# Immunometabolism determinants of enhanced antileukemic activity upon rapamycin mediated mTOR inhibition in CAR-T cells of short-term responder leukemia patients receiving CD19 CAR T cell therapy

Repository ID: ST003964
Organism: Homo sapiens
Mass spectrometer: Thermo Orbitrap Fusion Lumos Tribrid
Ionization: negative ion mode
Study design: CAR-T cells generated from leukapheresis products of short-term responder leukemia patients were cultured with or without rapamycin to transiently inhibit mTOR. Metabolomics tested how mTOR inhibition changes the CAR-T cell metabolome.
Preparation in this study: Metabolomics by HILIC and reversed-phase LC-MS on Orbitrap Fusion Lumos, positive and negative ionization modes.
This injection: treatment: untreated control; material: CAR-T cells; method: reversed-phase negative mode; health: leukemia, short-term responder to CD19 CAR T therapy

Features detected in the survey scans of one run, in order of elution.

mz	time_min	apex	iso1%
206.840	17.99	7.6e4	-
257.857	17.99	7.5e4	-
226.824	18.00	2.3e5	-
209.949	18.00	1.8e5	-
225.927	18.00	1.5e5	-
282.841	18.00	7.9e4	-
245.895	18.01	2.8e5	-
249.849	18.01	2.6e5	-
259.878	18.01	2.0e5	-
251.846	18.01	1.6e5	-
116.934	18.01	1.2e5	-
276.868	18.01	6.7e4	-
214.880	18.02	1.5e5	-
269.906	18.02	1.3e5	-
224.909	18.02	7.5e4	-
241.899	18.03	8.5e4	-
135.971	18.08	1.5e5	-
199.007	18.08	1.2e5	-
180.034	18.08	8.6e4	-
283.856	18.11	1.3e5	-
342.825	18.11	1.2e5	-
187.874	18.11	1.0e5	-
285.853	18.11	7.7e4	-
118.993	18.14	1.1e5	-
144.992	18.18	7.1e5	-
424.114	18.19	1.3e5	-
162.982	18.22	2.7e5	-
305.861	18.22	7.8e4	-
135.902	18.22	3.6e5	-
309.857	18.23	9.0e4	-
235.915	18.23	7.9e4	-
498.784	18.24	1.0e5	-
227.894	18.26	5.5e5	-
410.813	18.26	8.8e4	-
137.899	18.29	1.1e5	-
420.841	18.31	4.0e5	-
356.831	18.31	1.9e5	-
350.858	18.31	1.3e5	-
469.781	18.38	8.2e4	-
424.818	18.40	1.5e5	-
199.899	18.41	1.4e5	-
223.902	18.46	1.1e5	-
434.143	18.46	7.4e4	-
353.856	18.47	8.6e4	-
